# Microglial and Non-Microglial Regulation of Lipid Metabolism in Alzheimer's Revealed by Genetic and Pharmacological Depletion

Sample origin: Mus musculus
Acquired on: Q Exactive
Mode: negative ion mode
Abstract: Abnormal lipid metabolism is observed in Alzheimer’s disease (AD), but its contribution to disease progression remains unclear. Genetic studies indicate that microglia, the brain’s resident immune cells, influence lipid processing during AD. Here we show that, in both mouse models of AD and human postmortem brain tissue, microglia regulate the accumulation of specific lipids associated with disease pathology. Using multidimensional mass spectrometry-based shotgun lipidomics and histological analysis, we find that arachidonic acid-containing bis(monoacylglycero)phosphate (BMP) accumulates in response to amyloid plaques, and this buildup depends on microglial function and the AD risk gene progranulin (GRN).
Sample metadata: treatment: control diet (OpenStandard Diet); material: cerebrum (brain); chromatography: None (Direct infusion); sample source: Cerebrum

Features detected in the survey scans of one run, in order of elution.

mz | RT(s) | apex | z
617.355 | 81 | 2.1e4 | -
802.956 | 81 | 2.0e4 | -
558.247 | 81 | 2.0e4 | -
567.534 | 81 | 2.0e4 | -
652.854 | 81 | 2.0e4 | -
875.926 | 81 | 2.0e4 | -
713.492 | 81 | 2.0e4 | 2
846.526 | 81 | 1.9e4 | -
843.592 | 81 | 1.9e4 | -
924.765 | 81 | 1.9e4 | -
801.402 | 81 | 1.9e4 | -
739.379 | 81 | 1.9e4 | -
836.575 | 81 | 1.8e4 | -
586.862 | 81 | 1.8e4 | -
780.949 | 81 | 1.8e4 | -
917.486 | 81 | 1.7e4 | -
782.495 | 81 | 1.7e4 | -
585.362 | 81 | 1.7e4 | -
606.944 | 81 | 1.6e4 | -
553.278 | 81 | 1.3e4 | -
659.944 | 82 | 9.1e4 | -
567.948 | 82 | 8.7e4 | -
608.951 | 82 | 6.9e4 | 2
735.476 | 82 | 6.7e4 | 2
694.954 | 82 | 5.9e4 | -
746.511 | 82 | 4.8e4 | -
723.476 | 82 | 4.6e4 | -
674.948 | 82 | 4.4e4 | -
956.921 | 82 | 3.9e4 | -
958.767 | 82 | 3.6e4 | -
906.925 | 82 | 3.4e4 | -
700.938 | 82 | 3.2e4 | -
990.922 | 82 | 3.2e4 | -
840.932 | 82 | 3.2e4 | -
658.937 | 82 | 3.0e4 | -
622.956 | 82 | 3.0e4 | -
774.496 | 82 | 2.8e4 | -
803.560 | 82 | 2.7e4 | -
824.938 | 82 | 2.6e4 | -
688.947 | 82 | 2.6e4 | -
758.531 | 82 | 2.5e4 | -
852.573 | 82 | 2.3e4 | -
738.944 | 82 | 2.2e4 | -
556.947 | 82 | 2.2e4 | 2
711.435 | 82 | 2.2e4 | -
711.475 | 82 | 2.2e4 | -
634.946 | 82 | 2.1e4 | -
576.969 | 82 | 2.1e4 | -
811.896 | 82 | 2.1e4 | -
796.510 | 82 | 2.1e4 | -
892.615 | 82 | 2.1e4 | -
581.513 | 82 | 1.9e4 | -
818.952 | 82 | 1.9e4 | -
730.951 | 82 | 1.9e4 | -
604.966 | 82 | 1.8e4 | -
639.461 | 82 | 1.8e4 | -
587.502 | 82 | 1.8e4 | -
583.471 | 82 | 1.8e4 | -
722.359 | 82 | 1.7e4 | -
615.376 | 82 | 1.7e4 | -
975.918 | 82 | 1.6e4 | -
762.998 | 82 | 1.6e4 | -
618.447 | 82 | 1.5e4 | -
556.964 | 82 | 1.5e4 | -
683.936 | 82 | 1.5e4 | -
585.451 | 82 | 1.3e4 | -
858.774 | 82 | 1.3e4 | -
925.923 | 83 | 1.9e4 | -
822.525 | 83 | 1.5e4 | -
643.381 | 83 | 1.4e4 | -
704.302 | 83 | 1.3e4 | -
834.567 | 83 | 1.3e4 | -
678.906 | 83 | 1.1e4 | -
753.953 | 83 | 1.1e4 | -
587.281 | 83 | 1.0e4 | -
602.426 | 83 | 9.6e3 | -
826.549 | 83 | 9.4e3 | -
638.950 | 83 | 8.5e3 | -
619.414 | 87 | 9.7e4 | -
848.542 | 87 | 9.1e4 | -
858.519 | 87 | 8.4e4 | -
811.531 | 87 | 8.4e4 | -
826.939 | 87 | 7.9e4 | -
884.535 | 87 | 7.7e4 | -
760.512 | 87 | 7.1e4 | -
747.516 | 87 | 6.5e4 | -
832.512 | 87 | 6.2e4 | 1
992.922 | 87 | 6.2e4 | -
673.480 | 87 | 6.2e4 | -
692.941 | 87 | 6.0e4 | -
727.373 | 87 | 6.0e4 | -
687.478 | 87 | 5.5e4 | -
882.527 | 87 | 5.5e4 | -
745.484 | 87 | 5.1e4 | -
919.836 | 87 | 4.5e4 | -
790.937 | 87 | 4.2e4 | -
592.405 | 87 | 4.1e4 | -
857.466 | 87 | 4.0e4 | -
558.954 | 87 | 3.5e4 | -
766.537 | 87 | 3.5e4 | -
